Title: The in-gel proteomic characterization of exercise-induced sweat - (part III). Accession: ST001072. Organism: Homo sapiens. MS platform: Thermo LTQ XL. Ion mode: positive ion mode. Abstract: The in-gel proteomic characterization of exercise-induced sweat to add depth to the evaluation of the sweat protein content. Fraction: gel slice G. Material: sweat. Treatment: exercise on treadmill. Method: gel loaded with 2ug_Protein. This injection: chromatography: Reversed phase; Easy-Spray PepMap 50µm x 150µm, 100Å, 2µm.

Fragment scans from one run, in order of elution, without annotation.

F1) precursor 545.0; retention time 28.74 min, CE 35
m/e              abundance (%)
309.3            3
310.1            13
333.3            3
334.1            9
424.0            3
436.0            6
450.1            8
465.9            11
467.1            4
499.0            3
509.0            100
514.3            2
525.2            3
526.2            10
527.2            16
528.1            6
535.4            2
536.1            3

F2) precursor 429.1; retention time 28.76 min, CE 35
m/e              abundance (%)
318.9            7
341.1            100
357.4            2
358.3            8
358.9            4
361.2            6
368.2            7
369.1            2
380.3            2
382.2            2
383.0            2
385.3            1
392.3            2
409.0            3
410.4            35
411.3            11
412.2            2
419.8            3

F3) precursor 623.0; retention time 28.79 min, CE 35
m/e              abundance (%)
294.0            5
388.0            100
449.9            4
466.1            6
508.4            13
509.1            29
552.6            5
556.2            4
562.1            5
575.9            6
577.1            9
579.3            5
586.0            4
602.3            4
603.3            4
604.2            31
605.2            27
613.7            10

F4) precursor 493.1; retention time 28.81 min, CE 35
m/e              abundance (%)
258.2            15
361.3            13
404.1            26
421.7            20
432.1            17
433.1            19
446.2            14
447.1            19
448.3            16
457.2            14
462.1            19
463.5            19
471.2            22
473.0            21
474.1            81
475.1            100
483.5            29
484.4            19

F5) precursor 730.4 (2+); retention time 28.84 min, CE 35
m/e              abundance (%)
390.3            22
414.3            27
485.4            19
557.5            37
584.4            52
592.4            23
632.4            43
645.4            82
674.0            35
713.3            36
747.5            27
828.6            22
876.5            100
975.6            63
1046.6           52
1070.7           23
1161.6           78
1256.7           34

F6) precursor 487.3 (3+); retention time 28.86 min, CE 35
m/e              abundance (%)
278.9            45
292.8            14
343.3            15
357.4            25
390.3            46
397.3            18
414.9            41
457.5            40
468.5            16
471.2            30
519.3            100
584.4            48
632.5            27
674.1            37
713.3            23
747.4            61
828.5            23
876.5            22

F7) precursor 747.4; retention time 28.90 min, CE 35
m/e              abundance (%)
229.0            13
303.2            17
390.3            78
397.0            27
412.1            15
427.3            67
445.3            18
498.3            16
511.9            14
519.2            23
526.2            39
632.5            100
711.3            24
724.4            17
728.3            15
729.1            85
729.8            60
730.6            49

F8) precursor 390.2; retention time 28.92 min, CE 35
m/e              abundance (%)
129.1            19
147.1            6
158.1            6
175.1            44
186.1            33
187.2            15
204.1            85
288.0            6
310.2            15
337.2            17
345.3            34
346.2            13
354.1            15
355.3            9
370.1            100
371.5            13
372.2            37
373.2            10

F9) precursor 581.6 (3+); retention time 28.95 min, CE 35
m/e              abundance (%)
231.2            3
276.2            5
373.4            19
389.4            5
504.4            14
532.9            8
556.1            7
611.4            2
620.6            8
632.4            4
676.1            8
678.2            2
685.1            22
725.7            3
734.7            100
745.5            3
998.6            11
999.5            4

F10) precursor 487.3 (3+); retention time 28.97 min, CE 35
m/e              abundance (%)
278.7            54
357.3            28
389.6            17
390.4            41
397.3            22
414.7            49
457.5            27
468.3            34
469.3            44
471.3            41
519.4            100
584.4            59
632.5            30
674.0            45
713.4            23
747.5            74
828.4            26
876.5            23

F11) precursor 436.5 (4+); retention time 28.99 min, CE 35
m/e              abundance (%)
276.1            5
317.1            6
373.4            100
418.0            14
419.1            7
427.8            15
486.5            6
491.1            21
499.9            18
504.3            16
512.4            13
513.1            5
527.0            9
532.7            9
555.9            21
556.6            11
620.6            9
743.5            8

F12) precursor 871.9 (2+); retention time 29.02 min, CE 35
m/e              abundance (%)
389.3            39
504.3            34
632.5            27
734.7            100
745.6            72
746.6            29
854.3            98
855.3            41
860.6            36
998.5            36
1023.7           31
1110.7           77
1111.6           51
1239.8           62
1240.8           24
1368.7           44
1369.8           32
1467.9           39
